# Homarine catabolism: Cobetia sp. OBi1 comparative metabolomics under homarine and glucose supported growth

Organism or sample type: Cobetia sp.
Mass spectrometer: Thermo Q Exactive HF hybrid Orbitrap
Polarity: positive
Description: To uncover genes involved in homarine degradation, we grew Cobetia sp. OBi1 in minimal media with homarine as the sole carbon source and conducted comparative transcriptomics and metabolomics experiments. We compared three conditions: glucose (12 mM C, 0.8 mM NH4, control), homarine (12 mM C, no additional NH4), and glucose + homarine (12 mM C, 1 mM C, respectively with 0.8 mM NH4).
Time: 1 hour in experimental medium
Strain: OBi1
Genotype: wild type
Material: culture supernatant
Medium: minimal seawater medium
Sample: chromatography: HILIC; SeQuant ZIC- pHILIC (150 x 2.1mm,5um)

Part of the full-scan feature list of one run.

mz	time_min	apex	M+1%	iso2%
302.306	0.17	3.9e4	-	-
180.982	0.17	3.7e4	-	-
97.029	0.17	2.8e4	-	-
167.093	0.17	2.7e4	-	-
112.062	0.19	1.1e5	-	-
189.135	0.19	5.2e4	-	-
186.953	0.19	4.0e4	-	-
533.351	0.19	3.8e4	-	-
270.149	0.19	3.8e4	-	-
94.046	0.19	3.4e4	-	-
134.072	0.19	3.3e4	-	-
151.098	0.19	3.2e4	-	-
399.395	0.19	3.0e4	-	-
376.141	0.20	1.1e5	-	-
283.070	0.20	1.0e5	-	-
329.150	0.20	9.7e4	-	-
244.264	0.20	5.0e4	-	-
475.298	0.20	3.8e4	-	-
371.327	0.20	3.1e4	-	-
270.039	0.20	3.1e4	-	-
358.234	0.20	2.8e4	-	-
339.182	0.22	1.0e5	-	-
342.108	0.22	9.3e4	-	-
242.106	0.22	5.5e4	-	-
329.280	0.22	5.4e4	-	-
120.056	0.22	4.0e4	-	-
227.515	0.22	3.3e4	-	-
371.093	0.22	3.2e4	-	-
126.092	0.22	3.2e4	-	-
214.984	0.22	2.7e4	-	-
427.141	0.22	2.6e4	-	-
216.124	0.22	2.1e4	-	-
139.988	0.23	9.1e4	-	-
179.064	0.23	4.0e4	-	-
144.081	0.23	3.5e4	-	-
330.265	0.23	2.7e4	-	-
251.985	0.23	2.3e4	-	-
89.060	0.23	2.2e4	-	-
379.141	0.23	2.0e4	-	-
191.111	0.25	2.7e4	-	-
213.065	0.25	2.5e4	-	-
186.186	0.26	4.3e4	-	-
172.153	0.26	4.2e4	-	-
193.134	0.26	3.2e4	-	-
313.199	0.26	3.0e4	-	-
203.101	0.26	3.0e4	-	-
243.207	0.26	2.9e4	-	-
142.004	0.26	2.5e4	-	-
73.066	0.28	4.5e4	-	-
133.063	0.28	3.4e4	-	-
166.050	0.28	2.7e4	-	-
324.217	0.28	2.6e4	-	-
117.066	0.28	2.6e4	-	-
209.013	0.30	7.3e4	-	-
199.049	0.30	4.4e4	-	-
181.015	0.30	4.4e4	-	-
437.044	0.30	3.6e4	-	-
101.060	0.30	2.9e4	-	-
136.112	0.30	2.6e4	-	-
191.129	0.30	2.2e4	-	-
397.142	0.30	2.1e4	-	-
125.097	0.30	1.9e4	-	-
196.081	0.30	1.7e4	-	-
112.062	0.31	9.2e4	-	-
313.177	0.31	3.6e4	-	-
70.041	0.31	2.2e4	-	-
113.060	0.31	2.2e4	-	-
106.087	0.33	1.4e5	-	-
62.983	0.33	2.9e4	-	-
227.511	0.33	2.6e4	-	-
340.084	0.33	2.4e4	-	-
61.049	0.33	2.3e4	-	-
164.107	0.33	2.0e4	-	-
202.217	0.34	2.7e4	-	-
272.259	0.34	2.4e4	-	-
86.085	0.34	2.1e4	-	-
141.066	0.34	1.6e4	-	-
209.154	0.34	1.6e4	-	-
437.346	0.36	2.9e4	-	-
316.285	0.36	2.5e4	-	-
359.205	0.36	2.2e4	-	-
132.122	0.36	2.0e4	-	-
158.987	0.38	1.7e4	-	-
105.045	0.39	6.7e4	-	-
214.984	0.39	2.8e4	-	-
113.046	0.39	2.8e4	-	-
262.238	0.39	2.3e4	-	-
126.077	0.39	2.1e4	-	-
212.165	0.39	2.1e4	-	-
343.155	0.39	2.0e4	-	-
115.051	0.39	2.0e4	-	-
79.042	0.39	1.8e4	-	-
141.114	0.41	3.2e4	-	-
166.087	0.41	2.0e4	-	-
140.011	0.42	2.4e4	-	-
234.186	0.44	3.7e4	-	-
127.076	0.44	2.1e4	-	-
260.151	0.44	1.8e4	-	-
297.192	0.44	1.6e4	-	-
227.505	0.46	2.5e4	-	-
159.031	0.46	2.3e4	-	-
149.118	0.46	2.2e4	-	-
358.131	0.47	4.4e4	-	-
246.243	0.47	3.4e4	-	-
156.102	0.47	2.9e4	-	-
185.165	0.47	2.7e4	-	-
152.119	0.47	2.3e4	-	-
171.138	0.47	1.7e4	-	-
339.088	0.49	6.1e4	-	-
135.077	0.49	6.0e4	-	-
148.087	0.49	4.3e4	-	-
375.157	0.49	4.2e4	-	-
184.038	0.49	2.0e4	-	-
120.081	0.49	1.8e4	-	-
681.484	0.49	1.7e4	-	-
170.027	0.50	2.9e4	-	-
310.062	0.50	2.7e4	-	-
85.040	0.50	1.9e4	-	-
288.254	0.50	1.8e4	-	-
188.129	0.50	1.6e4	-	-
66.035	0.52	4.9e4	-	-
349.166	0.54	2.1e4	-	-
182.191	0.54	2.0e4	-	-
91.051	0.55	1.3e5	-	-
299.044	0.55	4.5e4	-	-
313.997	0.55	4.3e4	-	-
434.162	0.55	4.2e4	-	-
75.094	0.55	3.0e4	-	-
500.191	0.55	2.2e4	-	-
299.155	0.55	2.0e4	-	-
149.060	0.55	1.8e4	-	-
218.154	0.55	1.7e4	-	-
464.374	0.57	8.8e4	40	-
275.118	0.57	3.1e4	-	-
153.091	0.57	2.9e4	-	-
282.031	0.57	2.9e4	-	-
127.123	0.57	2.5e4	-	-
406.057	0.57	2.3e4	-	-
240.233	0.57	2.2e4	-	-
279.020	0.58	5.6e4	-	-
294.952	0.58	3.0e4	-	-
227.500	0.58	2.5e4	-	-
165.139	0.58	2.5e4	-	-
150.092	0.58	2.2e4	-	-
94.046	0.58	2.2e4	-	-
198.186	0.58	1.7e4	-	-
128.954	0.60	3.0e4	-	-
355.935	0.60	2.8e4	-	-
231.251	0.60	2.3e4	-	-
344.229	0.60	2.0e4	-	-
183.010	0.60	1.8e4	-	-
132.056	0.60	1.8e4	-	-
399.110	0.61	4.0e4	-	-
275.278	0.61	3.6e4	-	-
162.103	0.61	2.7e4	-	-
203.101	0.61	2.5e4	-	-
290.154	0.61	2.2e4	-	-
133.106	0.61	2.2e4	-	-
113.079	0.61	2.0e4	-	-
157.170	0.61	1.8e4	-	-
100.051	0.63	2.1e4	-	-
428.207	0.63	1.9e4	-	-
106.066	0.63	1.7e4	-	-
241.111	0.65	7.8e4	-	-
240.104	0.65	5.2e4	-	-
384.146	0.65	4.0e4	-	-
314.148	0.65	2.0e4	-	-
158.986	0.65	1.9e4	-	-
200.969	0.65	1.7e4	-	-
403.083	0.65	1.6e4	-	-
84.064	0.66	1.5e5	-	-
344.299	0.66	2.1e4	-	-
154.134	0.66	2.1e4	-	-
229.200	0.66	2.1e4	-	-
338.057	0.68	9.8e4	-	-
511.069	0.68	3.1e4	-	-
156.150	0.68	2.5e4	-	-
100.088	0.68	2.4e4	-	-
398.995	0.68	2.1e4	-	-
150.113	0.68	2.1e4	-	-
215.089	0.68	2.0e4	-	-
187.127	0.68	2.0e4	-	-
334.311	0.68	1.7e4	-	-
302.115	0.69	7.2e4	-	-
209.154	0.69	2.6e4	-	-
262.144	0.69	1.8e4	-	-
383.115	0.71	4.6e4	-	-
365.317	0.71	3.1e4	-	-
251.985	0.71	2.6e4	-	-
227.494	0.71	2.5e4	-	-
211.108	0.71	2.2e4	-	-
183.010	0.71	2.0e4	-	-
132.122	0.71	1.7e4	-	-
216.114	0.72	5.0e4	-	-
149.083	0.72	4.2e4	-	-
175.098	0.72	2.7e4	-	-
187.087	0.72	2.2e4	-	-
288.113	0.74	2.1e4	-	-
60.058	0.75	5.8e4	-	-
243.056	0.75	2.0e4	-	-
377.144	0.75	2.0e4	-	-
499.188	0.77	1.1e5	-	-
126.078	0.77	2.6e4	-	-
297.192	0.77	2.1e4	-	-
292.015	0.79	1.2e5	-	-
315.301	0.79	5.0e4	-	-
145.097	0.79	2.5e4	-	-
681.485	0.79	1.8e4	-	-
409.212	0.79	1.7e4	-	-
295.128	0.80	1.8e4	-	-
105.045	0.82	7.4e4	-	-
399.395	0.82	2.7e4	-	-
306.182	0.82	2.4e4	-	-
218.154	0.82	2.1e4	-	-
262.238	0.82	2.0e4	-	-
115.051	0.82	2.0e4	-	-
241.004	0.82	1.8e4	-	-
167.107	0.82	1.7e4	-	-
174.186	0.82	1.7e4	-	-
167.093	0.83	2.4e4	-	-
169.002	0.83	2.4e4	-	-
229.200	0.83	2.3e4	-	-
183.150	0.83	2.0e4	-	-
278.066	0.85	3.0e4	-	-
153.103	0.85	2.6e4	-	-
201.045	0.85	1.9e4	-	-
108.058	0.85	1.8e4	-	-
240.104	0.87	5.8e4	-	-
113.060	0.87	2.3e4	-	-
171.186	0.87	2.3e4	-	-
117.111	0.87	2.1e4	-	-
67.030	0.87	1.6e4	-	-
354.052	0.88	7.7e4	-	-
288.944	0.88	2.7e4	-	-
521.359	0.88	2.2e4	-	-
721.507	0.88	1.7e4	-	-
60.058	0.90	6.5e4	-	-
279.125	0.90	5.0e4	-	-
224.100	0.90	3.7e4	-	-
213.065	0.90	2.5e4	-	-
282.031	0.90	2.2e4	-	-
256.166	0.90	1.7e4	-	-
150.092	0.91	2.3e4	-	-
270.148	0.91	2.0e4	-	-
129.077	0.91	1.9e4	-	-
166.087	0.93	2.2e4	-	-
149.118	0.93	1.8e4	-	-
218.212	0.93	1.6e4	-	-
354.337	0.94	1.8e4	-	-
89.072	0.96	2.2e4	-	-
109.102	0.96	2.1e4	-	-
173.129	0.96	2.1e4	-	-
397.142	0.96	2.0e4	-	-
145.097	0.96	1.8e4	-	-
94.046	0.96	1.8e4	-	-
288.254	0.96	1.7e4	-	-
77.039	0.96	1.6e4	-	-
105.045	0.97	6.7e4	-	-
241.060	0.97	5.5e4	-	-
428.276	0.97	3.2e4	-	-
521.170	0.97	2.6e4	-	-
121.029	0.97	2.3e4	-	-
231.077	0.97	2.2e4	-	-
278.212	0.97	2.2e4	-	-
85.040	0.97	2.1e4	-	-
272.259	0.97	1.9e4	-	-
359.206	0.97	1.9e4	-	-
146.981	0.99	7.1e4	-	-
196.109	0.99	4.5e4	-	-
164.067	0.99	2.3e4	-	-
181.170	0.99	2.2e4	-	-
164.119	0.99	1.8e4	-	-
263.084	1.01	4.4e4	-	-
191.111	1.01	3.0e4	-	-
167.093	1.01	2.4e4	-	-
191.129	1.01	1.9e4	-	-
256.264	1.02	4.5e4	-	-
126.077	1.02	2.9e4	-	-
261.121	1.02	2.7e4	-	-
174.113	1.02	1.7e4	-	-
227.479	1.04	2.2e4	-	-
377.144	1.04	2.1e4	-	-
358.234	1.04	1.9e4	-	-
158.987	1.04	1.7e4	-	-
157.170	1.04	1.6e4	-	-
360.181	1.05	9.0e4	25	-
153.091	1.05	2.5e4	-	-
152.071	1.05	2.5e4	-	-
384.359	1.05	2.4e4	-	-
219.048	1.05	2.2e4	-	-
114.128	1.05	2.1e4	-	-
398.041	1.05	1.9e4	-	-
379.141	1.05	1.8e4	-	-
353.937	1.07	6.4e4	-	-
139.059	1.07	2.5e4	-	-
411.990	1.07	2.3e4	-	-
416.374	1.07	2.2e4	-	-
62.983	1.07	2.1e4	-	-
186.953	1.07	2.0e4	-	-
262.238	1.07	1.9e4	-	-
437.346	1.07	1.9e4	-	-
163.098	1.08	3.7e4	-	-
472.177	1.08	3.5e4	-	-
323.057	1.08	2.7e4	-	-
384.403	1.08	2.6e4	-	-
243.207	1.08	2.5e4	-	-
127.123	1.08	2.3e4	-	-
187.127	1.08	2.0e4	-	-
154.087	1.10	2.3e4	-	-
241.004	1.10	2.0e4	-	-
147.081	1.10	1.8e4	-	-
409.212	1.12	2.3e4	-	-
183.150	1.12	2.0e4	-	-
105.045	1.13	6.2e4	-	-
250.052	1.13	4.6e4	-	-
371.328	1.13	3.0e4	-	-
258.280	1.13	2.8e4	-	-
89.072	1.13	2.3e4	-	-
231.252	1.13	2.1e4	-	-
264.160	1.13	1.8e4	-	-
107.061	1.15	8.6e4	-	-
96.056	1.15	8.5e4	-	-
368.099	1.15	8.3e4	-	-
125.091	1.15	4.7e4	-	-
126.078	1.15	4.4e4	-	-
113.046	1.15	3.7e4	-	-
84.058	1.15	3.5e4	-	-
195.123	1.15	3.3e4	-	-
325.081	1.15	2.9e4	-	-
106.066	1.15	2.9e4	-	-
101.108	1.15	2.6e4	-	-
316.285	1.15	2.3e4	-	-
108.057	1.15	2.2e4	-	-
121.076	1.15	2.1e4	-	-
150.128	1.15	2.0e4	-	-
199.054	1.15	2.0e4	-	-
126.128	1.15	1.9e4	-	-
97.040	1.16	7.1e4	-	-
127.073	1.16	6.2e4	-	-
123.056	1.16	4.9e4	-	-
75.094	1.16	2.7e4	-	-
214.984	1.16	2.5e4	-	-
108.045	1.16	2.5e4	-	-
186.222	1.16	1.9e4	-	-
100.051	1.16	1.7e4	-	-
194.129	1.16	1.7e4	-	-
515.162	1.18	3.5e4	-	-
220.170	1.18	3.1e4	-	-
136.062	1.18	2.4e4	-	-
97.052	1.18	2.4e4	-	-
100.088	1.18	2.3e4	-	-
406.057	1.18	2.1e4	-	-
295.026	1.20	1.8e4	-	-
288.254	1.20	1.7e4	-	-
148.112	1.21	4.6e4	-	-
449.338	1.21	3.7e4	-	-
158.097	1.21	3.6e4	-	-
136.113	1.21	2.1e4	-	-
423.157	1.21	1.9e4	-	-
187.127	1.21	1.8e4	-	-
99.100	1.21	1.7e4	-	-
229.073	1.21	1.7e4	-	-
157.170	1.21	1.6e4	-	-
179.118	1.21	1.6e4	-	-
120.081	1.23	2.3e4	-	-
89.035	1.23	2.0e4	-	-
164.107	1.23	1.8e4	-	-
89.060	1.23	1.7e4	-	-
312.041	1.24	3.5e4	-	-
127.062	1.24	2.4e4	-	-
227.469	1.24	2.2e4	-	-
251.985	1.24	2.0e4	-	-
77.039	1.24	1.9e4	-	-
262.092	1.26	6.0e4	-	-
279.060	1.26	3.9e4	-	-
229.200	1.26	1.7e4	-	-
186.186	1.27	3.7e4	-	-
147.056	1.27	3.2e4	-	-
60.082	1.27	1.9e4	-	-
147.081	1.27	1.8e4	-	-
272.143	1.27	1.8e4	-	-
93.035	1.27	1.7e4	-	-
231.077	1.29	2.0e4	-	-
124.113	1.29	1.6e4	-	-
294.952	1.29	1.6e4	-	-
93.022	1.31	1.2e5	-	-
288.944	1.31	2.1e4	-	-
153.091	1.31	2.1e4	-	-
189.135	1.31	2.1e4	-	-
187.087	1.31	1.9e4	-	-
171.186	1.31	1.8e4	-	-
278.212	1.31	1.8e4	-	-
180.102	1.31	1.8e4	-	-
140.011	1.31	1.6e4	-	-
159.031	1.32	2.0e4	-	-
304.285	1.32	1.6e4	-	-
105.045	1.34	6.6e4	-	-
399.395	1.34	2.5e4	-	-
165.991	1.34	2.3e4	-	-
282.031	1.34	2.3e4	-	-
